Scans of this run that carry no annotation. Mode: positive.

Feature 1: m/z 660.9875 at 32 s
145.029; 62 | 204.977; 45 | 240.169; 100 | 246.924; 34 | 293.939; 38 | 352.074; 38 |
352.947; 36 | 436.801; 49 | 451.878; 45 | 477.733; 49 | 479.267; 47 | 543.852; 36 |
558.021; 43 | 608.767; 42 | 615.779; 51 | 621.979; 36 | 622.024; 96 | 623.605; 53 |
628.060; 38 | 639.924; 38 | 642.010; 38 | 651.020; 57

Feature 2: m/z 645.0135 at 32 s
165.191; 6 | 243.124; 6 | 290.009; 10 | 314.860; 6 | 425.277; 7 | 447.797; 8 |
451.212; 8 | 458.247; 8 | 479.009; 6 | 512.817; 6 | 527.335; 10 | 539.974; 6 |
556.781; 7 | 557.334; 6 | 585.477; 7 | 605.199; 6 | 610.714; 6 | 631.479; 5 |
633.699; 5 | 641.765; 9 | 642.507; 11 | 645.012; 100

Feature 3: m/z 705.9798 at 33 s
88.082; 4 | 136.876; 6 | 212.922; 4 | 269.939; 4 | 301.141; 4 | 314.936; 4 |
325.065; 5 | 355.954; 4 | 374.956; 4 | 394.967; 4 | 435.990; 5 | 443.374; 5 |
518.005; 6 | 518.033; 4 | 562.032; 4 | 601.981; 6 | 602.042; 12 | 617.408; 5 |
644.011; 100 | 645.009; 20 | 663.235; 5 | 674.096; 7

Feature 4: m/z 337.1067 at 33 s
212.932; 6 | 238.065; 15 | 253.059; 5 | 262.022; 13 | 279.164; 8 | 281.080; 9 |
300.907; 7 | 337.104; 100

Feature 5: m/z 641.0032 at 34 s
272.921; 27 | 282.936; 16 | 311.014; 27 | 349.008; 18 | 376.932; 22 | 381.902; 27 |
394.962; 18 | 415.978; 16 | 461.010; 29 | 470.177; 24 | 479.979; 26 | 509.805; 18 |
538.135; 20 | 541.990; 33 | 562.013; 27 | 582.014; 23 | 602.031; 100 | 603.015; 34 |
616.854; 21 | 622.043; 29 | 638.997; 22 | 641.005; 98

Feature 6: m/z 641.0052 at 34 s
125.997; 14 | 164.965; 11 | 180.981; 16 | 243.954; 12 | 247.924; 14 | 267.937; 12 |
289.946; 14 | 341.718; 14 | 477.969; 16 | 477.999; 13 | 501.986; 16 | 519.606; 15 |
525.725; 17 | 537.957; 11 | 567.115; 12 | 582.054; 18 | 599.967; 14 | 602.028; 100 |
602.092; 16 | 603.036; 18 | 620.982; 13 | 641.003; 55

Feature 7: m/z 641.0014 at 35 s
125.997; 14 | 170.975; 14 | 191.923; 14 | 251.947; 12 | 290.891; 17 | 319.003; 18 |
332.938; 12 | 376.943; 14 | 393.964; 15 | 455.986; 20 | 481.985; 12 | 501.998; 13 |
514.856; 14 | 522.018; 14 | 538.016; 13 | 579.939; 13 | 582.647; 16 | 585.922; 15 |
601.853; 18 | 602.033; 80 | 614.673; 20 | 641.007; 100

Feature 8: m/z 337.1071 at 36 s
140.073; 8 | 144.986; 9 | 165.098; 6 | 193.040; 7 | 216.137; 7 | 231.962; 10 |
245.973; 8 | 247.103; 10 | 250.941; 9 | 255.012; 8 | 262.948; 5 | 270.971; 5 |
273.017; 6 | 273.982; 6 | 274.907; 8 | 280.983; 8 | 304.046; 9 | 313.202; 5 |
319.200; 4 | 327.995; 5 | 332.865; 7 | 337.109; 100

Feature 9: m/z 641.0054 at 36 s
184.945; 21 | 187.945; 25 | 250.890; 30 | 271.936; 24 | 274.032; 31 | 298.993; 23 |
307.945; 19 | 345.902; 20 | 372.935; 31 | 394.884; 28 | 506.744; 24 | 517.979; 22 |
521.986; 32 | 523.429; 21 | 539.998; 29 | 581.065; 28 | 582.000; 33 | 584.786; 25 |
602.015; 62 | 617.957; 29 | 637.990; 22 | 641.001; 100

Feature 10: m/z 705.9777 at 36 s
84.967; 3 | 240.094; 4 | 246.921; 3 | 247.034; 3 | 260.901; 3 | 274.938; 5 |
280.946; 4 | 294.085; 4 | 331.960; 4 | 395.267; 5 | 434.937; 3 | 438.902; 4 |
458.530; 4 | 496.963; 5 | 569.352; 5 | 583.097; 6 | 602.022; 12 | 641.002; 4 |
644.011; 100 | 645.015; 11 | 685.930; 4 | 705.983; 19

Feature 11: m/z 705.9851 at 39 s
84.968; 7 | 164.994; 4 | 234.930; 6 | 290.011; 4 | 307.921; 3 | 418.029; 7 |
470.004; 4 | 479.919; 5 | 519.997; 4 | 561.988; 4 | 586.477; 4 | 586.899; 6 |
602.026; 13 | 605.382; 4 | 612.795; 3 | 613.900; 4 | 617.944; 6 | 622.041; 10 |
643.196; 4 | 644.010; 100 | 645.016; 15 | 646.062; 4

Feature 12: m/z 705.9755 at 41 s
82.946; 5 | 212.907; 6 | 313.210; 6 | 393.962; 9 | 403.839; 7 | 517.999; 6 |
523.123; 7 | 536.834; 5 | 542.006; 5 | 550.774; 7 | 567.476; 7 | 588.008; 6 |
590.316; 7 | 602.023; 5 | 613.271; 8 | 617.872; 8 | 637.782; 8 | 641.000; 9 |
641.499; 6 | 643.931; 7 | 644.010; 100 | 644.972; 7

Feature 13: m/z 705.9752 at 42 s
194.086; 6 | 222.942; 6 | 254.933; 5 | 270.994; 5 | 288.932; 5 | 302.006; 5 |
321.860; 6 | 332.959; 5 | 368.000; 6 | 475.917; 6 | 486.689; 5 | 490.940; 5 |
559.222; 5 | 582.979; 6 | 602.021; 11 | 612.899; 6 | 615.472; 5 | 644.011; 100 |
645.016; 14 | 645.765; 5 | 646.020; 8 | 705.974; 25

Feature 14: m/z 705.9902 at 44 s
84.967; 12 | 246.926; 13 | 269.934; 8 | 270.928; 7 | 305.041; 7 | 331.221; 7 |
353.972; 7 | 372.978; 9 | 386.984; 7 | 398.854; 12 | 465.831; 7 | 502.911; 10 |
559.948; 8 | 582.036; 8 | 602.010; 34 | 603.030; 12 | 613.613; 7 | 622.014; 8 |
644.010; 100 | 645.015; 9 | 656.401; 10 | 685.970; 14

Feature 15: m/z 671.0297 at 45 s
244.926; 14 | 290.937; 11 | 297.974; 11 | 347.963; 9 | 349.964; 11 | 351.059; 12 |
358.840; 9 | 360.049; 9 | 408.765; 9 | 413.982; 13 | 415.994; 11 | 427.836; 10 |
540.004; 20 | 558.016; 16 | 602.027; 11 | 621.988; 28 | 622.034; 100 | 622.089; 16 |
623.021; 52 | 624.045; 10 | 625.052; 20 | 641.021; 14

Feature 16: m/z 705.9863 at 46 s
188.995; 8 | 261.882; 11 | 273.766; 13 | 278.968; 11 | 291.920; 9 | 291.978; 11 |
309.957; 8 | 343.953; 10 | 393.978; 8 | 440.992; 10 | 517.841; 9 | 522.865; 10 |
563.056; 9 | 582.026; 11 | 599.950; 11 | 602.019; 19 | 603.024; 23 | 622.027; 17 |
644.012; 100 | 645.012; 27 | 645.963; 11 | 705.989; 32

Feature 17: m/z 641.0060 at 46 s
146.998; 9 | 186.030; 14 | 227.930; 10 | 246.987; 14 | 292.920; 9 | 297.877; 10 |
303.051; 9 | 351.970; 9 | 373.461; 12 | 373.970; 11 | 374.934; 9 | 378.848; 10 |
407.935; 9 | 417.907; 10 | 448.849; 10 | 469.176; 9 | 518.007; 15 | 541.992; 12 |
542.023; 10 | 601.910; 9 | 602.029; 18 | 641.004; 100

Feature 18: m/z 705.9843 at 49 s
84.966; 11 | 186.968; 6 | 254.928; 11 | 270.938; 5 | 329.247; 8 | 337.896; 7 |
387.906; 7 | 396.931; 8 | 456.982; 6 | 482.852; 5 | 498.130; 7 | 566.826; 8 |
582.013; 7 | 602.029; 22 | 603.029; 5 | 622.021; 11 | 644.013; 100 | 645.005; 15 |
646.027; 11 | 648.402; 9 | 685.969; 10 | 705.978; 40

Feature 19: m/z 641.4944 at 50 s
107.973; 16 | 204.882; 10 | 224.922; 13 | 290.933; 19 | 353.056; 10 | 390.918; 11 |
391.972; 11 | 393.973; 10 | 415.133; 13 | 434.082; 10 | 455.981; 15 | 456.816; 11 |
466.830; 10 | 493.749; 11 | 517.989; 10 | 569.189; 11 | 581.944; 11 | 582.013; 13 |
602.022; 100 | 617.921; 15 | 622.035; 10 | 641.498; 10

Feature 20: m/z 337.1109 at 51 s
152.970; 9 | 172.973; 7 | 201.024; 6 | 220.968; 5 | 246.980; 6 | 253.250; 13 |
303.131; 8 | 316.876; 5 | 331.215; 7 | 331.239; 10 | 332.911; 5 | 337.107; 100

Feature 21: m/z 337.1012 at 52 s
157.028; 61 | 166.031; 75 | 190.015; 79 | 194.942; 86 | 211.168; 86 | 240.041; 71 |
272.912; 75 | 282.280; 75 | 295.042; 57 | 296.965; 82 | 313.212; 64 | 314.994; 100 |
322.945; 89 | 330.916; 57 | 335.201; 82

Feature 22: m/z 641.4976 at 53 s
149.951; 27 | 182.981; 29 | 186.966; 75 | 201.974; 37 | 241.947; 28 | 264.884; 26 |
288.937; 34 | 292.965; 28 | 351.968; 26 | 395.994; 30 | 416.986; 27 | 425.015; 33 |
487.953; 26 | 517.860; 29 | 517.993; 40 | 523.990; 32 | 534.681; 27 | 587.429; 29 |
601.860; 29 | 602.030; 100 | 603.032; 70 | 622.038; 39

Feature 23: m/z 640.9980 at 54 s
268.924; 11 | 288.957; 11 | 290.889; 12 | 290.988; 10 | 330.957; 11 | 331.964; 11 |
349.964; 10 | 455.988; 10 | 472.219; 15 | 489.067; 10 | 521.150; 13 | 533.412; 11 |
538.006; 15 | 540.007; 22 | 544.862; 13 | 581.850; 15 | 586.746; 12 | 599.309; 10 |
602.023; 90 | 603.029; 32 | 622.027; 11 | 641.005; 100

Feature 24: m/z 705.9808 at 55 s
88.121; 8 | 240.911; 8 | 332.940; 11 | 340.422; 8 | 382.035; 10 | 403.074; 10 |
424.120; 8 | 475.139; 7 | 503.893; 8 | 504.455; 9 | 509.303; 10 | 509.934; 7 |
564.078; 11 | 590.948; 8 | 602.029; 32 | 641.012; 9 | 643.937; 7 | 644.008; 100 |
645.337; 9 | 685.981; 11 | 704.176; 8 | 705.988; 44

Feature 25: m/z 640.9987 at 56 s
275.305; 7 | 286.940; 6 | 300.925; 6 | 310.224; 7 | 334.967; 6 | 383.020; 10 |
402.904; 8 | 455.977; 8 | 462.319; 6 | 467.090; 6 | 472.012; 6 | 474.083; 6 |
540.002; 14 | 560.905; 7 | 562.013; 11 | 575.974; 6 | 582.016; 6 | 601.968; 17 |
602.024; 66 | 603.006; 14 | 637.965; 7 | 641.004; 100

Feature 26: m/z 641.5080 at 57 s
187.947; 14 | 229.918; 17 | 274.937; 12 | 288.905; 12 | 291.953; 18 | 393.967; 12 |
415.959; 15 | 437.999; 13 | 452.961; 17 | 477.997; 12 | 487.124; 12 | 501.983; 18 |
531.509; 13 | 533.958; 13 | 540.810; 14 | 563.385; 15 | 564.437; 12 | 577.307; 14 |
582.016; 17 | 602.018; 56 | 603.031; 24 | 641.504; 100

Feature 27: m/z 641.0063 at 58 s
192.972; 10 | 247.937; 10 | 248.979; 9 | 254.921; 11 | 269.885; 8 | 269.936; 10 |
311.934; 8 | 312.003; 8 | 331.969; 8 | 369.013; 8 | 465.253; 11 | 518.013; 13 |
535.415; 9 | 538.017; 15 | 559.487; 12 | 562.013; 8 | 601.961; 10 | 602.017; 42 |
603.012; 20 | 613.063; 8 | 622.011; 12 | 641.000; 100

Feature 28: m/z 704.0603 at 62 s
84.088; 5 | 207.992; 6 | 243.940; 6 | 246.922; 5 | 248.987; 5 | 269.938; 8 |
345.937; 5 | 381.013; 6 | 400.861; 5 | 411.970; 5 | 427.964; 5 | 455.990; 7 |
467.944; 5 | 548.324; 6 | 582.018; 7 | 602.030; 11 | 622.015; 9 | 641.018; 6 |
641.499; 5 | 643.952; 15 | 644.014; 100 | 645.027; 26

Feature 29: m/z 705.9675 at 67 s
84.967; 9 | 90.098; 6 | 290.920; 5 | 305.035; 6 | 314.965; 5 | 326.015; 5 |
466.799; 5 | 483.925; 7 | 520.005; 6 | 589.761; 6 | 602.026; 23 | 603.029; 9 |
622.036; 14 | 623.042; 6 | 626.095; 5 | 632.666; 9 | 643.939; 8 | 644.009; 100 |
645.017; 12 | 646.020; 13 | 685.988; 10 | 705.977; 43

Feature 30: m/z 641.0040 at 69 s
204.974; 10 | 228.974; 14 | 255.109; 13 | 268.858; 12 | 288.945; 21 | 373.965; 10 |
386.867; 12 | 431.186; 10 | 471.204; 10 | 532.863; 13 | 538.000; 17 | 541.992; 11 |
553.786; 10 | 601.959; 14 | 602.036; 65 | 603.039; 32 | 617.971; 10 | 623.051; 14 |
627.751; 13 | 630.683; 16 | 637.974; 20 | 640.999; 100

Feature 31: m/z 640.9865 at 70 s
190.981; 15 | 279.980; 19 | 331.946; 24 | 348.941; 28 | 371.962; 30 | 376.702; 17 |
421.950; 21 | 424.925; 16 | 446.427; 18 | 465.910; 28 | 518.008; 33 | 521.995; 26 |
522.027; 20 | 581.991; 19 | 597.959; 17 | 602.024; 100 | 602.885; 16 | 603.046; 27 |
604.031; 16 | 613.040; 18 | 622.016; 24 | 638.494; 17

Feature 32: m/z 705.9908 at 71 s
83.030; 9 | 84.968; 8 | 165.004; 8 | 167.015; 8 | 207.018; 7 | 330.126; 7 |
336.947; 6 | 376.953; 6 | 393.958; 7 | 481.999; 8 | 541.214; 6 | 582.007; 9 |
601.925; 7 | 602.017; 12 | 625.789; 7 | 636.803; 8 | 641.041; 7 | 643.923; 8 |
644.010; 100 | 645.013; 30 | 685.976; 18 | 705.982; 60

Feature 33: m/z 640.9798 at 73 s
90.983; 12 | 180.976; 11 | 227.923; 12 | 263.929; 14 | 268.934; 19 | 287.952; 11 |
296.935; 12 | 311.003; 11 | 330.975; 14 | 351.971; 11 | 352.028; 13 | 368.952; 15 |
475.993; 12 | 485.164; 12 | 561.998; 25 | 582.107; 14 | 582.497; 11 | 602.022; 100 |
620.000; 12 | 622.013; 12 | 630.981; 11 | 635.235; 15

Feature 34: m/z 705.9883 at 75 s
275.897; 6 | 288.940; 5 | 291.961; 5 | 306.933; 6 | 373.969; 6 | 398.153; 6 |
414.975; 6 | 432.364; 5 | 456.850; 11 | 551.023; 6 | 593.996; 5 | 602.024; 16 |
637.996; 6 | 640.997; 6 | 644.016; 100 | 644.451; 7 | 644.973; 6 | 645.036; 8 |
679.958; 6 | 700.863; 6 | 704.001; 5 | 705.985; 59

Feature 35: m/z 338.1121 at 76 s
151.097; 14 | 187.023; 15 | 191.145; 17 | 202.898; 23 | 214.021; 12 | 257.191; 14 |
257.949; 16 | 292.888; 22 | 297.184; 14 | 306.931; 18 | 311.004; 19 | 315.050; 27 |
338.112; 100

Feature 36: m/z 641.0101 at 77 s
248.987; 9 | 249.972; 12 | 311.952; 14 | 355.952; 9 | 373.980; 14 | 461.808; 12 |
465.781; 13 | 478.069; 10 | 483.937; 15 | 512.086; 9 | 539.998; 8 | 545.866; 10 |
558.457; 8 | 559.307; 10 | 562.003; 15 | 563.013; 8 | 576.443; 9 | 582.018; 19 |
601.798; 15 | 602.026; 75 | 603.021; 13 | 641.002; 100

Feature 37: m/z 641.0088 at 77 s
138.996; 11 | 231.040; 13 | 243.943; 11 | 274.933; 11 | 285.954; 12 | 291.944; 10 |
328.893; 10 | 329.962; 15 | 357.004; 11 | 392.934; 11 | 423.876; 15 | 500.859; 12 |
502.491; 16 | 518.002; 11 | 532.299; 11 | 540.013; 20 | 598.754; 11 | 599.950; 16 |
602.021; 100 | 603.034; 17 | 622.021; 17 | 641.005; 53

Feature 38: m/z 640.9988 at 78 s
191.966; 5 | 229.927; 6 | 243.934; 8 | 246.917; 5 | 307.975; 7 | 373.971; 6 |
388.867; 6 | 404.840; 6 | 415.920; 5 | 417.040; 5 | 505.964; 5 | 508.765; 6 |
531.414; 5 | 540.932; 10 | 543.024; 7 | 563.008; 5 | 567.267; 5 | 570.415; 8 |
601.982; 7 | 602.025; 42 | 603.023; 11 | 641.005; 100

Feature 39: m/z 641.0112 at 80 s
147.958; 10 | 168.003; 10 | 212.922; 12 | 247.939; 15 | 291.039; 10 | 298.943; 13 |
333.230; 18 | 341.237; 14 | 373.958; 11 | 391.950; 12 | 393.967; 16 | 448.825; 12 |
462.711; 10 | 542.006; 19 | 555.946; 11 | 569.886; 13 | 575.956; 19 | 580.012; 19 |
582.008; 10 | 602.015; 94 | 602.818; 11 | 641.008; 100

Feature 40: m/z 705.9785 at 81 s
186.965; 4 | 212.948; 5 | 272.943; 5 | 286.945; 6 | 310.996; 5 | 356.951; 4 |
374.928; 5 | 379.461; 6 | 415.970; 5 | 489.464; 4 | 512.968; 4 | 523.940; 5 |
576.375; 6 | 594.016; 4 | 602.019; 17 | 613.461; 5 | 641.491; 5 | 644.015; 100 |
645.025; 16 | 646.058; 5 | 657.993; 5 | 705.985; 27

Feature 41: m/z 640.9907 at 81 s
120.983; 24 | 146.942; 23 | 163.014; 26 | 186.951; 23 | 206.966; 26 | 249.075; 23 |
309.942; 26 | 326.912; 23 | 329.955; 27 | 330.953; 23 | 358.851; 22 | 393.974; 22 |
395.186; 22 | 426.005; 23 | 443.852; 26 | 456.985; 22 | 522.935; 27 | 542.004; 23 |
596.428; 28 | 602.021; 100 | 619.653; 29 | 637.997; 40

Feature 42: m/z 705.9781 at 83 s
86.917; 3 | 290.016; 5 | 310.025; 4 | 330.932; 3 | 384.972; 4 | 388.978; 4 |
493.320; 4 | 544.904; 4 | 586.982; 4 | 592.452; 4 | 602.033; 12 | 622.017; 4 |
622.047; 6 | 628.736; 5 | 638.695; 4 | 641.015; 4 | 643.890; 5 | 644.012; 100 |
644.169; 4 | 645.010; 24 | 648.720; 4 | 705.985; 43

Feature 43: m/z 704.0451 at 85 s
84.920; 5 | 229.915; 6 | 244.940; 5 | 353.967; 7 | 382.929; 6 | 388.078; 6 |
394.013; 5 | 424.972; 5 | 466.378; 6 | 489.954; 6 | 559.929; 5 | 562.031; 6 |
582.020; 8 | 602.011; 15 | 622.032; 11 | 623.027; 6 | 644.009; 100 | 644.999; 14 |
645.046; 10 | 646.035; 7 | 677.989; 6 | 700.006; 5

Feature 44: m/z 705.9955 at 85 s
99.993; 5 | 102.977; 5 | 208.858; 6 | 288.931; 6 | 292.918; 5 | 312.007; 4 |
352.031; 4 | 454.394; 4 | 455.984; 5 | 467.911; 5 | 470.008; 4 | 560.927; 5 |
573.494; 7 | 601.877; 5 | 602.048; 9 | 603.021; 8 | 606.949; 6 | 622.036; 14 |
641.016; 5 | 644.012; 100 | 645.014; 25 | 672.877; 5

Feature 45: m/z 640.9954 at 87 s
319.200; 5 | 324.889; 5 | 350.881; 5 | 373.978; 5 | 388.799; 5 | 403.274; 6 |
441.042; 8 | 513.953; 5 | 518.000; 10 | 522.984; 6 | 530.981; 5 | 540.000; 5 |
549.502; 5 | 561.834; 7 | 562.024; 10 | 571.091; 5 | 602.024; 45 | 619.976; 5 |
622.040; 6 | 623.008; 5 | 638.514; 7 | 641.005; 100

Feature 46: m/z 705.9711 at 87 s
83.070; 3 | 84.967; 6 | 201.980; 4 | 247.947; 6 | 322.932; 4 | 354.385; 3 |
472.879; 3 | 524.582; 4 | 538.499; 4 | 540.005; 5 | 554.466; 3 | 587.488; 4 |
602.031; 7 | 622.029; 5 | 633.382; 3 | 637.558; 4 | 640.956; 3 | 643.909; 5 |
644.011; 100 | 645.013; 25 | 696.640; 6 | 700.805; 3

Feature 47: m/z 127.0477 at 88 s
81.043; 9 | 84.968; 38 | 102.977; 7 | 110.064; 7 | 118.977; 5 | 120.983; 7 |
127.044; 100

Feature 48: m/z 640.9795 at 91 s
211.014; 12 | 248.002; 11 | 254.945; 12 | 292.000; 11 | 358.970; 11 | 365.154; 13 |
373.926; 11 | 427.010; 13 | 433.471; 11 | 477.989; 12 | 485.545; 26 | 521.328; 12 |
542.010; 18 | 556.686; 19 | 577.953; 12 | 582.031; 18 | 583.025; 14 | 602.019; 100 |
602.949; 11 | 604.077; 11 | 617.991; 14 | 622.013; 25

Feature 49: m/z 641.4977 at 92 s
152.977; 27 | 183.030; 31 | 191.106; 25 | 229.920; 23 | 313.212; 31 | 331.968; 47 |
349.955; 23 | 371.978; 24 | 376.965; 23 | 416.956; 26 | 478.951; 24 | 517.965; 30 |
541.993; 35 | 547.795; 30 | 554.015; 33 | 564.990; 35 | 568.773; 36 | 582.157; 38 |
602.026; 100 | 622.017; 35 | 622.125; 24 | 641.497; 64

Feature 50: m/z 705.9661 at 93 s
307.961; 7 | 364.009; 9 | 425.862; 6 | 479.858; 6 | 496.861; 8 | 532.918; 6 |
541.324; 6 | 565.527; 7 | 577.920; 9 | 582.034; 10 | 602.022; 29 | 611.449; 7 |
623.032; 8 | 625.042; 6 | 635.061; 6 | 644.010; 100 | 645.034; 6 | 645.426; 6 |
657.941; 6 | 663.980; 7 | 677.986; 7 | 703.976; 6

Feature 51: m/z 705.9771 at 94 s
84.967; 7 | 126.059; 9 | 184.973; 9 | 226.914; 9 | 269.947; 7 | 290.934; 9 |
333.955; 7 | 399.014; 6 | 481.226; 8 | 582.038; 7 | 583.031; 7 | 601.553; 8 |
602.027; 18 | 622.041; 9 | 629.376; 8 | 641.000; 8 | 644.002; 100 | 645.015; 29 |
645.843; 8 | 646.042; 7 | 666.428; 7 | 705.974; 31

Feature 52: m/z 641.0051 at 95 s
145.992; 8 | 174.906; 7 | 261.018; 9 | 291.948; 8 | 307.189; 12 | 349.875; 7 |
356.902; 7 | 400.037; 9 | 411.048; 7 | 446.880; 10 | 456.006; 8 | 490.011; 9 |
514.869; 8 | 537.955; 8 | 539.973; 9 | 540.006; 9 | 582.007; 8 | 601.968; 8 |
602.022; 50 | 603.025; 14 | 622.038; 12 | 641.000; 100

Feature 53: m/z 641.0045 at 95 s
207.943; 17 | 231.918; 18 | 232.931; 20 | 247.940; 16 | 248.960; 17 | 250.229; 26 |
261.989; 19 | 287.948; 18 | 307.009; 25 | 348.342; 20 | 348.989; 19 | 373.963; 17 |
393.970; 25 | 431.940; 15 | 455.984; 37 | 488.904; 15 | 517.979; 15 | 521.997; 20 |
562.006; 23 | 582.013; 34 | 602.023; 100 | 641.009; 75

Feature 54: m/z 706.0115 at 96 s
84.086; 6 | 186.969; 5 | 191.028; 6 | 270.949; 5 | 288.920; 6 | 349.051; 5 |
357.958; 6 | 365.797; 5 | 455.740; 5 | 455.989; 7 | 456.141; 7 | 497.557; 6 |
522.128; 5 | 562.009; 8 | 602.018; 12 | 615.962; 5 | 634.092; 6 | 644.010; 100 |
645.015; 20 | 646.009; 8 | 671.068; 5 | 695.955; 8

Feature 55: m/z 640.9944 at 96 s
168.005; 18 | 189.968; 16 | 228.989; 23 | 245.937; 15 | 247.935; 41 | 266.928; 20 |
269.935; 18 | 332.873; 17 | 352.939; 19 | 355.952; 19 | 391.358; 17 | 455.284; 18 |
518.021; 20 | 581.989; 25 | 582.025; 20 | 591.302; 16 | 602.024; 100 | 603.014; 31 |
619.956; 19 | 622.022; 20 | 631.512; 18 | 640.993; 99

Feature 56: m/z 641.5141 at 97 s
206.978; 20 | 216.916; 17 | 227.925; 19 | 254.926; 24 | 267.990; 17 | 272.202; 17 |
371.976; 28 | 403.917; 17 | 419.988; 16 | 450.847; 17 | 455.987; 19 | 517.997; 29 |
537.912; 16 | 562.003; 20 | 562.040; 20 | 574.580; 18 | 582.036; 20 | 601.950; 17 |
602.017; 100 | 603.015; 37 | 608.379; 34 | 641.508; 39

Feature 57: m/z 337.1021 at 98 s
83.091; 4 | 185.177; 5 | 200.873; 4 | 209.999; 4 | 260.914; 7 | 272.032; 4 |
276.907; 3 | 280.938; 3 | 291.936; 4 | 295.922; 5 | 309.856; 3 | 313.209; 5 |
331.215; 6 | 335.218; 4 | 337.106; 100

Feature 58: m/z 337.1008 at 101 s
125.129; 7 | 187.155; 6 | 194.037; 9 | 227.118; 6 | 233.004; 8 | 276.694; 8 |
288.211; 6 | 292.957; 6 | 293.123; 6 | 295.192; 6 | 320.921; 12 | 337.104; 100

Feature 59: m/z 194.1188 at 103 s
119.007; 6 | 135.039; 6 | 149.072; 8 | 161.994; 5 | 164.986; 12 | 166.985; 4 |
167.981; 6 | 170.970; 12 | 172.122; 10 | 188.973; 7 | 194.121; 100

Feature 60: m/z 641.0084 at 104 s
183.958; 16 | 186.936; 16 | 217.027; 17 | 229.928; 16 | 266.915; 14 | 268.924; 16 |
365.015; 14 | 391.076; 14 | 393.973; 14 | 433.909; 14 | 455.997; 23 | 460.976; 17 |
517.997; 25 | 522.020; 14 | 562.011; 23 | 568.403; 17 | 577.336; 18 | 582.011; 27 |
584.326; 15 | 602.031; 69 | 619.962; 15 | 641.005; 100

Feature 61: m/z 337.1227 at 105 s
151.115; 54 | 190.970; 35 | 242.923; 42 | 259.053; 62 | 285.879; 54 | 292.971; 100 |
316.077; 42 | 332.211; 42 | 335.222; 92

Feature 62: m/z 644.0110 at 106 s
247.928; 2 | 272.970; 2 | 371.976; 2 | 383.045; 2 | 401.816; 2 | 495.922; 2 |
520.005; 2 | 547.995; 2 | 562.063; 2 | 601.962; 2 | 602.023; 9 | 603.036; 2 |
615.417; 2 | 617.972; 2 | 622.023; 2 | 637.938; 2 | 639.262; 2 | 640.923; 3 |
641.005; 16 | 641.211; 2 | 641.506; 9 | 644.010; 100

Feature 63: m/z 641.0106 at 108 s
105.044; 12 | 232.033; 11 | 253.960; 11 | 307.975; 12 | 334.921; 10 | 351.959; 13 |
372.980; 10 | 399.975; 12 | 420.050; 10 | 436.958; 9 | 472.313; 10 | 477.996; 9 |
537.474; 9 | 542.009; 19 | 548.912; 10 | 562.015; 11 | 583.625; 9 | 602.020; 100 |
603.051; 9 | 622.032; 20 | 638.220; 12 | 641.001; 86

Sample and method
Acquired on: impact
Method: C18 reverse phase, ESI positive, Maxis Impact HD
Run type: blank
Study: Malawi Legume Study
MassIVE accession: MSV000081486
